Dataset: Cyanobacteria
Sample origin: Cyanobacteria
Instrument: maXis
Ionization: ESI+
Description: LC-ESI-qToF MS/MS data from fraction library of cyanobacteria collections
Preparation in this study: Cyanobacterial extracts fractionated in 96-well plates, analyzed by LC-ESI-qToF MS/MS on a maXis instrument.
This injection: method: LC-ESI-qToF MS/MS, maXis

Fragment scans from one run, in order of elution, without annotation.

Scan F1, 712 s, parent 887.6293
{226.9546, 19};{379.9132, 14};{403.2501, 14};{430.9011, 13};{466.5364, 16};{494.5662, 100};{495.5686, 35};{549.3707, 17};{566.9424, 12};{574.4778, 20};{617.3769, 26};{618.3674, 12};{628.4650, 18};{657.4595, 15};{685.5284, 12};{788.5367, 16};{791.5836, 13};{883.5364, 12};{883.6231, 13};{884.6530, 18};{885.6035, 62};{887.6241, 55}

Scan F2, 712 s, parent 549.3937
{195.0771, 10};{216.9462, 9};{243.9453, 10};{249.1312, 9};{252.2390, 9};{252.2725, 20};{262.2614, 15};{264.2682, 59};{282.2781, 13};{282.3130, 17};{420.2263, 11};{447.3228, 14};{448.3271, 20};{449.3266, 9};{480.2651, 10};{486.4699, 10};{504.4799, 19};{518.3318, 9};{534.4885, 100};{535.4949, 11};{547.4359, 14};{549.3860, 40}

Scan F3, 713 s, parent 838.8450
{158.9626, 26};{216.9237, 12};{226.9505, 100};{227.9554, 9};{252.1962, 11};{294.9369, 12};{362.9281, 22};{427.2876, 8};{430.9122, 25};{467.2942, 9};{469.9130, 9};{472.3835, 10};{484.3645, 8};{494.5650, 14};{566.8873, 13};{568.8993, 10};{634.8756, 29};{641.2591, 9};{702.8575, 30};{703.8438, 12};{835.5933, 10};{836.5858, 11}

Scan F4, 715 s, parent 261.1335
{153.1866, 8};{176.0676, 6};{191.0022, 10};{259.0206, 10};{259.1187, 8};{259.1615, 7};{261.1315, 100}

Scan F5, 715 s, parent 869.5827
{158.9635, 21};{198.0877, 21};{226.9511, 100};{271.1098, 12};{291.1918, 15};{299.1462, 24};{343.1761, 15};{362.9275, 31};{387.2519, 12};{397.2311, 12};{431.2754, 12};{498.8966, 12};{566.8939, 26};{593.2707, 14};{752.4824, 31};{764.4734, 13};{832.2780, 15};{865.5400, 18};{866.6367, 19};{867.5641, 18};{867.6343, 14};{869.5745, 39}

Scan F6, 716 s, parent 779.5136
{173.0565, 21};{183.0652, 19};{211.1002, 16};{226.9540, 31};{228.1492, 37};{255.1269, 20};{315.1918, 18};{343.2246, 23};{344.2276, 25};{387.2549, 15};{389.1951, 14};{403.2133, 16};{403.2484, 21};{404.2133, 15};{460.2686, 16};{492.2773, 31};{493.2715, 14};{622.3840, 15};{665.4297, 22};{776.5239, 21};{777.5626, 15};{779.5073, 100}

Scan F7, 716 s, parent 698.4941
{156.9908, 11};{208.1206, 8};{226.8677, 10};{226.9514, 100};{233.1596, 10};{294.9482, 9};{326.8817, 12};{362.9245, 17};{401.3127, 8};{429.9307, 8};{430.9145, 50};{562.4841, 11};{563.4916, 19};{564.4797, 9};{566.8876, 30};{632.9858, 9};{634.8799, 18};{681.4639, 13};{691.0970, 15};{695.3788, 9};{696.5450, 11};{698.4957, 46}

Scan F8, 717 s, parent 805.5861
{146.1163, 4};{148.9270, 4};{158.9654, 8};{200.9523, 4};{226.9537, 20};{270.9600, 4};{362.9299, 8};{420.2366, 4};{430.9142, 6};{453.3287, 4};{454.4012, 5};{498.8958, 8};{508.1109, 4};{566.9019, 4};{709.3923, 4};{710.3954, 5};{727.5035, 4};{741.5055, 4};{751.4761, 4};{802.5251, 5};{803.5613, 21};{805.5831, 100}

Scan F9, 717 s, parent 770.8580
{147.1196, 14};{158.9666, 21};{226.9529, 100};{345.1607, 12};{360.9416, 8};{362.9268, 13};{367.9156, 8};{380.2381, 10};{401.2282, 7};{417.0105, 18};{430.9138, 20};{442.2758, 9};{473.0757, 27};{474.0834, 13};{494.5666, 13};{498.9005, 19};{499.8983, 9};{566.8856, 20};{634.8752, 11};{669.4791, 9};{702.8638, 12};{767.5573, 9}

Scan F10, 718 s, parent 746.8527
{693.3525, 7};{709.3832, 100};{710.3865, 30};{711.3824, 14}

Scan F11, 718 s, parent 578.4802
{228.9606, 10};{234.1199, 10};{251.2592, 13};{254.2843, 26};{311.2079, 11};{311.3097, 11};{320.8717, 11};{371.1580, 10};{464.5121, 12};{490.4230, 13};{492.5649, 12};{521.6177, 10};{536.4498, 12};{537.4457, 14};{546.5443, 9};{562.5269, 10};{575.4792, 29};{576.3831, 12};{576.4921, 27};{576.6099, 17};{576.8710, 11};{578.4734, 100}

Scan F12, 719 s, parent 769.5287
{158.9636, 9};{226.9533, 57};{227.9552, 5};{263.1228, 6};{294.9399, 5};{304.2305, 5};{362.9280, 15};{417.0115, 8};{419.2785, 9};{430.9156, 15};{473.0703, 13};{474.0697, 6};{498.9055, 13};{499.8931, 5};{516.3820, 5};{529.1238, 5};{566.8907, 8};{702.8596, 5};{710.3853, 6};{766.5255, 6};{767.5649, 8};{769.5217, 100}

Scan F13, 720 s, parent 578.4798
{148.1187, 8};{157.8088, 7};{158.9692, 14};{226.9524, 12};{247.1314, 9};{258.2200, 7};{300.2897, 9};{371.1650, 8};{490.4291, 12};{492.5449, 11};{498.3374, 8};{521.3577, 8};{531.4469, 8};{534.6029, 8};{536.4404, 10};{547.3950, 8};{560.6208, 10};{575.4144, 9};{575.4825, 20};{576.4921, 14};{576.6158, 11};{578.4719, 100}

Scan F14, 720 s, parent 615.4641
{158.9598, 6};{226.9504, 20};{230.0846, 7};{245.1428, 6};{369.3081, 6};{447.3640, 6};{463.5040, 6};{490.4357, 6};{546.4410, 7};{570.3539, 7};{573.5518, 7};{581.2065, 7};{582.9059, 6};{584.4106, 6};{602.5004, 6};{612.4313, 16};{612.4736, 9};{612.5027, 13};{613.3399, 15};{613.4335, 9};{613.5082, 15};{615.4598, 100}

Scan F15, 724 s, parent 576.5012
{183.2134, 7};{215.1454, 6};{226.9499, 6};{282.3246, 7};{296.3249, 6};{332.2018, 7};{371.1511, 7};{372.1638, 10};{376.2632, 6};{388.8452, 6};{439.1631, 8};{476.3727, 8};{492.5552, 10};{505.3376, 7};{507.1327, 6};{536.4192, 7};{541.8757, 6};{573.4026, 6};{573.5189, 8};{574.4777, 32};{574.5516, 9};{576.5009, 100}

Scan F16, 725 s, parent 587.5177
{105.0698, 11};{226.9542, 9};{336.3601, 8};{343.2079, 8};{362.9265, 8};{379.9311, 8};{380.0126, 8};{402.1287, 10};{452.8791, 8};{459.4365, 8};{490.3054, 8};{544.5486, 10};{555.3586, 9};{568.5565, 8};{568.9883, 9};{583.9078, 8};{584.4897, 9};{584.6293, 16};{584.8782, 15};{585.3801, 10};{585.4138, 8};{587.5134, 100}

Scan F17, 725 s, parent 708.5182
{226.9496, 2};{383.1515, 4};{430.9204, 2};{439.2030, 15};{440.2095, 5};{495.2683, 86};{496.2696, 26};{497.2714, 4};{551.3298, 38};{552.3314, 18};{553.3318, 3};{576.4921, 6};{607.3925, 19};{608.3906, 8};{609.3969, 2};{640.4405, 2};{663.4537, 78};{664.4559, 29};{665.4641, 10};{705.4822, 2};{706.5185, 3};{708.5123, 100}

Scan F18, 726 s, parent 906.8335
{226.9528, 100};{228.9520, 10};{241.1808, 16};{260.2007, 11};{335.3025, 10};{362.9267, 36};{367.9073, 10};{385.2982, 12};{498.9094, 12};{522.6006, 11};{548.2957, 10};{566.8818, 22};{576.5026, 10};{634.8787, 26};{702.8639, 36};{770.8533, 13};{771.8560, 10};{838.8468, 16};{902.5380, 10};{903.6211, 15};{903.7280, 12};{904.5774, 18}

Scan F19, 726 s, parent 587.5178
{129.9978, 5};{278.2166, 4};{278.2829, 6};{280.3081, 5};{297.2881, 5};{308.8959, 4};{311.9319, 4};{317.1229, 5};{335.7435, 4};{359.2723, 4};{393.4809, 4};{501.9881, 4};{515.7680, 4};{516.4642, 5};{554.3601, 5};{572.5106, 4};{584.8937, 4};{585.2535, 5};{585.3838, 13};{585.4300, 5};{587.5106, 100}

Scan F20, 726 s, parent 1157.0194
{226.9517, 9};{329.2092, 4};{362.9283, 7};{381.9271, 4};{401.9370, 4};{430.9063, 5};{492.3404, 4};{492.5155, 5};{494.5672, 100};{495.5699, 55};{496.5747, 13};{498.9009, 15};{560.5002, 4};{600.5003, 7};{612.4236, 4};{687.4459, 4};{873.4314, 4};{1060.6381, 4};{1125.2225, 5};{1153.6902, 5};{1154.7744, 6};{1157.0204, 7}

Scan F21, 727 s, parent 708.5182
{371.1682, 3};{383.1411, 3};{439.2033, 24};{440.2026, 8};{495.2660, 88};{496.2697, 24};{497.2748, 3};{498.2653, 3};{551.3261, 45};{552.3301, 16};{553.3339, 3};{574.4785, 4};{576.4951, 3};{607.3903, 13};{608.3975, 5};{663.4526, 76};{664.4561, 40};{665.4590, 11};{705.4761, 5};{705.5601, 3};{706.8279, 3};{708.5117, 100}

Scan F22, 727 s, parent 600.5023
{158.9633, 2};{178.0834, 1};{195.9981, 2};{226.9511, 9};{244.1781, 2};{259.0874, 2};{294.9418, 2};{296.9545, 2};{335.1959, 2};{340.3522, 2};{349.2863, 1};{362.9384, 2};{418.3441, 1};{428.9843, 2};{434.0809, 2};{435.1595, 1};{461.8821, 1};{478.3971, 1};{597.3765, 2};{598.4698, 3};{598.9004, 2};{600.4963, 100}

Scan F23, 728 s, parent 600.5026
{137.0809, 31};{159.0033, 35};{216.2072, 32};{227.0068, 100};{228.0133, 30};{305.2552, 35};{322.3797, 35};{338.0150, 30};{349.3829, 39};{361.3371, 39};{363.3410, 30};{364.0325, 35};{365.0148, 32};{398.4220, 33};{431.0174, 58};{533.4086, 31};{556.6276, 32};{581.6699, 31};{582.6494, 33};{583.6442, 32};{597.6481, 40};{598.7114, 31}

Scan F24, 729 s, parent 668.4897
{159.1790, 4};{227.0091, 21};{310.9032, 4};{322.1511, 4};{340.7720, 4};{341.3159, 4};{350.3755, 5};{363.0139, 7};{393.3301, 5};{407.7632, 4};{431.0233, 7};{495.3932, 4};{496.3894, 5};{530.9846, 5};{583.0482, 4};{600.6465, 100};{601.6498, 45};{602.6483, 11};{603.6569, 5};{665.6215, 10};{666.8222, 6};{666.8749, 5}

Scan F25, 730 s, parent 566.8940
{97.9776, 9};{140.0470, 10};{159.0449, 36};{159.0741, 10};{227.0674, 100};{295.0890, 25};{303.8327, 9};{362.0011, 9};{363.1119, 57};{431.1321, 44};{432.1364, 15};{433.1365, 13};{444.9593, 11};{464.7457, 9};{466.7776, 13};{498.2618, 9};{498.6040, 9};{522.8230, 12};{532.2679, 9};{548.7791, 9};{564.6604, 9};{564.7830, 46}

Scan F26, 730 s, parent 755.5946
{94.1138, 6};{227.0641, 4};{317.3811, 7};{431.1372, 5};{586.7982, 4};{656.6483, 4};{685.7781, 21};{686.7903, 19};{687.7855, 6};{694.7029, 4};{695.7026, 5};{696.6982, 5};{708.7617, 4};{710.7409, 26};{711.7393, 100};{712.7443, 65};{713.7421, 14};{714.7515, 6};{715.3771, 5};{719.8397, 4};{753.7967, 7};{753.9304, 5}

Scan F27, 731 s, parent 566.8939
{91.0251, 14};{114.9456, 9};{132.1442, 8};{159.0461, 61};{227.0669, 100};{294.1454, 8};{295.0902, 31};{296.0889, 13};{326.3412, 9};{335.3116, 7};{363.1134, 80};{364.1157, 10};{365.4404, 7};{431.1307, 82};{465.2155, 8};{466.7721, 10};{480.4666, 9};{502.7283, 7};{524.8008, 10};{534.1204, 8};{562.2363, 7};{564.7849, 65}

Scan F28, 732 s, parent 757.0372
{159.0436, 15};{227.0673, 27};{236.2503, 16};{317.3824, 20};{363.1073, 14};{431.1298, 11};{625.1503, 12};{647.7764, 11};{654.7960, 11};{685.7831, 28};{686.7801, 23};{687.8028, 16};{695.7065, 13};{711.7347, 15};{712.7457, 100};{713.7465, 38};{714.7543, 16};{753.8060, 12};{753.8807, 14};{754.1703, 11};{754.8002, 12};{754.9483, 11}

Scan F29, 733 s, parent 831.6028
{59.9179, 32};{159.0004, 34};{171.1101, 47};{227.0130, 63};{263.1956, 33};{287.0756, 33};{295.0152, 67};{397.3627, 31};{548.4982, 31};{557.0020, 39};{573.5496, 34};{574.5986, 32};{589.6073, 33};{604.1683, 47};{604.5698, 34};{693.0207, 37};{730.7230, 32};{828.8414, 100};{829.0098, 40};{829.6926, 38};{829.8545, 46};{829.9272, 35}

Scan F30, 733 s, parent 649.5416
{159.0023, 33};{226.9510, 41};{227.0102, 47};{242.9859, 44};{245.0866, 31};{306.3658, 37};{318.3304, 31};{373.2904, 35};{446.9897, 33};{448.0182, 67};{519.4994, 34};{520.7111, 43};{565.2347, 33};{577.6678, 31};{578.6544, 95};{578.7562, 33};{579.6608, 43};{583.0154, 48};{583.6594, 33};{609.6055, 33};{647.5989, 100};{647.6947, 71}

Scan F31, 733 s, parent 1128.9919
{122.9627, 5};{159.0038, 13};{227.0090, 12};{243.0130, 7};{295.3275, 5};{305.2521, 5};{380.0183, 6};{421.0104, 5};{462.4868, 6};{466.6512, 100};{467.6573, 25};{468.6568, 5};{471.4530, 5};{522.7325, 6};{547.7620, 5};{567.0298, 9};{568.0314, 4};{576.6420, 7};{685.6084, 6};{865.0539, 4};{1125.0436, 6};{1127.0723, 6}

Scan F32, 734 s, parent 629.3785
{159.0056, 63};{243.2160, 37};{279.1147, 41};{315.1264, 37};{316.2437, 42};{355.0940, 49};{357.2460, 62};{395.4065, 33};{421.0032, 37};{466.6741, 37};{474.4140, 41};{493.2356, 47};{530.6376, 54};{564.6330, 100};{565.6364, 51};{571.6310, 37};{588.6348, 44};{589.5547, 38};{603.8610, 38};{610.6874, 35};{625.5847, 47};{627.7130, 57}

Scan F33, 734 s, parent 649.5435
{123.1252, 21};{140.8169, 19};{145.0230, 20};{147.1541, 19};{159.0074, 23};{227.0062, 30};{291.1780, 19};{311.3700, 27};{342.8857, 19};{378.9944, 23};{395.4120, 34};{439.3187, 36};{450.4385, 19};{519.4912, 21};{520.7126, 22};{547.5112, 20};{578.6543, 50};{579.6537, 34};{607.5399, 44};{646.6709, 23};{647.5895, 100};{647.7379, 32}

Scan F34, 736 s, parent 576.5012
{159.0498, 28};{200.2533, 28};{227.0630, 42};{231.2814, 39};{234.0988, 31};{317.1519, 28};{371.3540, 48};{407.6743, 28};{439.3584, 59};{444.0606, 30};{475.5308, 34};{492.8157, 33};{499.1586, 30};{507.4099, 30};{540.6380, 34};{558.7805, 30};{560.7798, 49};{561.7767, 44};{573.6786, 64};{574.6650, 40};{574.7592, 100};{574.8396, 62}

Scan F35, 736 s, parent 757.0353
{207.2017, 27};{210.1198, 29};{227.0646, 86};{257.7729, 28};{363.1090, 41};{365.3859, 100};{397.3971, 33};{494.8281, 29};{569.6728, 26};{574.6812, 27};{588.7666, 33};{610.4373, 32};{653.8079, 100};{654.8072, 74};{712.7319, 73};{713.7427, 60};{727.8532, 36};{753.7938, 29};{753.8923, 30};{753.9447, 48};{754.8602, 30};{754.9420, 42}

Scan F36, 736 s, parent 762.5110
{221.2241, 19};{222.1809, 17};{224.1760, 10};{330.4050, 32};{334.3545, 31};{336.3545, 12};{346.4045, 19};{362.4100, 15};{365.3914, 100};{366.3921, 21};{367.3882, 57};{368.4003, 31};{397.3946, 18};{421.0876, 11};{493.3681, 11};{522.5877, 12};{522.8486, 23};{676.8081, 19};{758.9241, 16};{759.8653, 13};{759.9431, 22};{760.9431, 18}

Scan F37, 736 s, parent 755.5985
{227.0666, 9};{357.3318, 6};{357.3845, 6};{387.3821, 6};{405.1104, 6};{482.3998, 6};{618.1474, 6};{653.8167, 19};{654.8105, 8};{655.6441, 6};{655.8089, 6};{691.8011, 6};{691.9022, 6};{694.6940, 10};{695.7065, 8};{696.6995, 8};{709.7338, 6};{710.7357, 13};{711.7319, 100};{712.7321, 31};{713.7358, 23};{714.8477, 6}

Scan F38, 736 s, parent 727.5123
{227.0668, 4};{588.7894, 4};{589.7970, 3};{685.7749, 100};{686.7783, 47};{687.7750, 16};{688.7924, 6};{703.7990, 3}

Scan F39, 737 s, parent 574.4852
{166.1761, 58};{227.0692, 47};{279.3509, 90};{305.3576, 52};{322.3621, 51};{337.0811, 55};{433.5335, 73};{439.3729, 97};{474.5589, 57};{507.3813, 48};{507.6161, 56};{539.1210, 55};{543.8218, 57};{547.9371, 55};{560.7742, 100};{561.8001, 55};{569.4161, 56};{571.6263, 53};{571.7263, 52};{571.7792, 69};{572.7095, 52};{572.8587, 69}

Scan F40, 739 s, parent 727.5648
{141.0037, 3};{227.0043, 5};{297.0656, 3};{365.3298, 2};{391.3259, 3};{415.4445, 3};{420.9875, 3};{542.6010, 3};{575.5257, 3};{576.6339, 3};{588.6489, 7};{589.6246, 3};{663.5657, 3};{681.3278, 3};{685.6058, 100};{686.6083, 64};{687.6092, 19};{688.6218, 7};{724.7197, 4};{725.6862, 4};{725.7267, 4};{725.8101, 4}

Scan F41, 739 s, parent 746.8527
{157.1461, 7};{201.0024, 8};{227.0096, 11};{323.3688, 5};{450.3546, 5};{494.6811, 8};{513.4516, 5};{523.7297, 7};{541.0214, 6};{618.7850, 5};{693.5190, 9};{707.5001, 6};{709.5537, 100};{709.8204, 5};{710.5571, 34};{711.5544, 17};{726.6575, 5};{730.5950, 6};{743.6688, 6};{743.7297, 9};{744.6947, 6};{744.7659, 8}

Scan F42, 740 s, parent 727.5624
{206.1584, 2};{223.1185, 2};{226.9503, 8};{316.9847, 2};{379.8185, 2};{388.9588, 3};{585.4087, 2};{588.4913, 4};{590.4940, 2};{596.5049, 3};{597.5162, 2};{599.5170, 2};{658.8705, 2};{662.5248, 3};{685.4362, 100};{685.6329, 3};{686.4395, 51};{687.4435, 16};{688.4434, 4};{723.6188, 2};{725.5258, 5};{727.5604, 31}

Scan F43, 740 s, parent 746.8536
{158.9679, 6};{173.1530, 5};{226.9519, 7};{313.1772, 5};{337.1815, 5};{420.8963, 5};{427.2604, 5};{430.9182, 5};{432.3220, 5};{442.2917, 4};{494.5642, 13};{512.8168, 4};{578.5204, 10};{687.6161, 4};{693.3434, 9};{709.3799, 100};{710.3805, 23};{711.3842, 20};{743.5674, 9};{744.5703, 7};{744.8237, 9};{746.8443, 52}

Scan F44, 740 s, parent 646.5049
{137.0561, 8};{226.9496, 18};{227.8213, 7};{276.2386, 7};{346.3519, 7};{416.2641, 8};{439.1477, 7};{446.9826, 9};{508.8278, 8};{576.4981, 100};{577.5013, 28};{578.5068, 44};{578.6196, 9};{579.5129, 18};{579.5930, 7};{580.3693, 9};{599.4975, 8};{602.9225, 9};{611.4233, 8};{644.4174, 8};{644.4529, 7};{644.5557, 10}

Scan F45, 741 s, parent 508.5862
{126.1591, 30};{146.1579, 35};{179.1531, 39};{227.0146, 32};{244.0044, 41};{305.1313, 31};{318.8748, 32};{337.2340, 33};{371.2586, 100};{431.0174, 31};{440.2758, 34};{441.4165, 98};{465.2999, 37};{505.4364, 34};{505.6610, 42};{506.4616, 31}

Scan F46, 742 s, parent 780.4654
{78.0875, 6};{116.0972, 6};{159.0042, 42};{160.0094, 6};{175.1535, 6};{194.1859, 5};{227.0096, 100};{229.0099, 6};{291.2693, 6};{380.0194, 6};{495.6967, 7};{525.5097, 12};{526.5027, 12};{527.5441, 6};{576.6128, 6};{576.6559, 9};{577.6450, 8};{577.7052, 6};{777.7957, 6};{778.1014, 7};{778.7236, 6};{778.7733, 7}

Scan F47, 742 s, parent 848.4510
{123.1507, 7};{158.9664, 10};{159.0062, 27};{201.0029, 6};{227.0107, 100};{228.0134, 10};{295.0140, 55};{296.0163, 11};{393.2963, 8};{402.3461, 6};{435.3747, 9};{522.7466, 6};{576.6469, 35};{577.6423, 13};{578.6456, 13};{586.5109, 6};{593.5120, 8};{712.6647, 6};{713.6441, 9};{845.7478, 11};{845.8250, 11};{846.8313, 7}

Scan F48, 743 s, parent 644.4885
{576.6415, 2};{576.7886, 100};{577.7911, 40};{578.7949, 12};{579.8032, 4};{598.7830, 8};{641.7722, 3}

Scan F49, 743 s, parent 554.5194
{123.1422, 4};{159.0543, 3};{227.0688, 4};{485.2384, 3};{488.7389, 3};{500.7290, 3};{501.7354, 5};{506.7446, 4};{507.7581, 4};{508.7572, 3};{518.7596, 22};{519.7609, 10};{520.7556, 3};{536.7764, 100};{537.7779, 34};{538.7813, 8};{539.7880, 6};{551.6290, 4};{551.8800, 4};{552.6318, 5};{552.8878, 4};{552.9145, 4}

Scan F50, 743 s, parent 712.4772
{134.1262, 3};{159.0493, 3};{199.0775, 3};{367.8760, 3};{371.3491, 5};{383.3354, 4};{384.1034, 3};{431.1264, 4};{496.5255, 4};{508.4256, 3};{544.8503, 3};{551.6044, 3};{574.7648, 4};{576.7899, 100};{576.9068, 3};{576.9799, 3};{577.7906, 45};{578.7984, 13};{579.8010, 3};{663.7784, 3};{664.7957, 4};{708.8725, 5}

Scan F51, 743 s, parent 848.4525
{91.0252, 5};{159.0439, 41};{160.0524, 6};{189.2358, 6};{226.9072, 7};{227.0676, 86};{291.3091, 7};{295.0875, 100};{296.0954, 8};{363.1028, 8};{450.4388, 6};{473.1829, 6};{517.9430, 6};{522.8696, 6};{575.6526, 6};{576.7889, 42};{577.7869, 28};{703.1287, 8};{845.0239, 7};{846.0448, 12};{846.1360, 9};{846.7000, 6}

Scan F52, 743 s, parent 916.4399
{55.9612, 5};{159.0459, 46};{161.0561, 6};{221.2643, 6};{227.0681, 100};{227.1272, 6};{228.0688, 8};{253.0020, 5};{295.0954, 5};{363.1129, 70};{364.1190, 7};{368.4412, 5};{401.4104, 5};{439.1392, 6};{492.4641, 5};{576.7900, 8};{578.7991, 5};{593.5300, 6};{658.8005, 6};{885.0528, 6};{913.1507, 9};{914.1053, 11}

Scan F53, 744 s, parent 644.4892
{508.3965, 3};{576.7874, 100};{577.7889, 54};{578.8029, 13};{579.7934, 3};{598.7866, 5};{599.7949, 2};{641.2670, 4};{641.7665, 3}

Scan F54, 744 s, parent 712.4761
{136.1246, 2};{263.2586, 2};{279.3334, 2};{371.3535, 3};{393.3902, 2};{441.3758, 2};{459.5508, 3};{473.1463, 2};{495.5108, 4};{497.5234, 3};{522.5900, 2};{553.6199, 2};{574.8291, 3};{576.7866, 100};{577.7908, 41};{578.0146, 2};{578.7941, 12};{579.8086, 3};{663.7954, 5};{664.7881, 6};{709.8585, 3};{710.8817, 3}

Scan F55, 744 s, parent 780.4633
{91.0212, 5};{123.1593, 5};{159.0447, 28};{217.0324, 6};{227.0660, 100};{228.0691, 8};{268.1347, 5};{308.8657, 6};{363.1118, 5};{419.4861, 6};{431.1273, 6};{522.8611, 6};{526.7340, 5};{533.6587, 5};{576.7839, 16};{577.7847, 6};{578.7918, 5};{685.7784, 5};{686.7834, 10};{699.2100, 5};{717.9204, 6};{735.8280, 5}

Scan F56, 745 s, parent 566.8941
{91.0210, 8};{128.9352, 12};{159.0454, 23};{159.8251, 9};{221.2249, 8};{227.0651, 100};{243.3008, 7};{277.0925, 8};{295.0889, 20};{363.1109, 54};{431.1298, 28};{433.1436, 9};{469.6762, 10};{503.7579, 8};{531.7661, 9};{532.6247, 8};{532.7349, 8};{546.6806, 7};{548.8568, 7};{563.7219, 11};{564.9301, 15};{566.9000, 13}

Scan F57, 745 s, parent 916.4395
{159.0461, 33};{160.0517, 6};{227.0679, 100};{244.0682, 6};{295.0920, 8};{315.3172, 6};{363.0537, 8};{363.1099, 99};{372.0050, 6};{373.3305, 6};{397.3795, 6};{434.4893, 6};{495.8104, 6};{576.7846, 13};{577.7920, 6};{591.6036, 7};{593.5596, 6};{639.6190, 7};{677.6588, 7};{679.6115, 7};{914.0921, 9};{914.2984, 7}

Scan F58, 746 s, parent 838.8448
{159.0045, 8};{175.1660, 7};{227.0088, 100};{283.1963, 7};{295.0070, 13};{331.3116, 7};{363.0152, 13};{431.0190, 17};{474.4151, 9};{499.0266, 10};{567.0267, 27};{576.6412, 11};{600.7463, 7};{609.6810, 7};{635.0526, 14};{636.0281, 14};{641.8976, 7};{702.7710, 7};{703.0372, 35};{771.0373, 22};{836.7737, 10};{836.8488, 8}

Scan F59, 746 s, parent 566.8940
{159.0035, 37};{187.0955, 11};{227.0089, 100};{242.3049, 12};{295.0127, 24};{295.0525, 10};{317.2857, 18};{353.2334, 11};{363.0172, 68};{364.0354, 11};{431.0202, 35};{432.0308, 10};{433.0249, 9};{443.9796, 9};{451.3522, 9};{468.5538, 10};{522.6887, 18};{529.3102, 9};{537.7173, 10};{564.4656, 9};{564.7434, 21};{565.2460, 10}

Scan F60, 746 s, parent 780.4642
{100.1367, 9};{116.1370, 10};{122.1250, 17};{159.0026, 62};{198.8206, 9};{227.0104, 100};{271.1537, 9};{273.2122, 9};{337.3848, 11};{363.0123, 9};{376.3282, 10};{448.3386, 10};{476.2417, 10};{495.6882, 11};{523.7244, 13};{567.0216, 9};{579.6536, 8};{638.8107, 9};{647.0102, 9};{685.6257, 13};{717.7201, 11};{777.7725, 11}

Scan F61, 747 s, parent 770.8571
{108.1087, 13};{147.1644, 7};{159.0039, 35};{218.9741, 7};{227.0091, 100};{280.2443, 8};{295.0209, 11};{320.9431, 7};{341.0693, 7};{363.0148, 28};{431.0196, 47};{497.0241, 9};{499.0286, 60};{501.0340, 8};{567.0320, 43};{568.0359, 13};{635.0409, 27};{701.5789, 11};{703.0479, 22};{703.6384, 7};{704.0535, 9};{767.6849, 10}

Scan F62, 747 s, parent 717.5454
{166.1378, 13};{172.0742, 15};{193.1159, 12};{227.0097, 19};{228.0099, 12};{235.1935, 11};{242.9938, 12};{272.2763, 17};{282.3270, 13};{315.9799, 11};{319.1076, 11};{405.3753, 15};{432.4788, 12};{447.0912, 12};{459.4345, 100};{460.4356, 53};{474.4593, 12};{504.8141, 12};{577.6489, 12};{578.6349, 28};{650.5399, 12};{714.6453, 15}

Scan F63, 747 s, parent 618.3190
{299.0981, 12};{315.1353, 80};{316.1422, 14};{317.1372, 32};{333.1519, 70};{334.1558, 28};{335.1485, 35};{336.1539, 8};{507.3138, 8};{521.3552, 100};{522.3566, 34};{523.3537, 49};{524.3533, 17};{562.3862, 13};{576.6382, 8};{577.4288, 89};{577.6359, 10};{578.4343, 49};{579.4355, 46};{580.4308, 19};{603.0915, 10};{616.6931, 11}
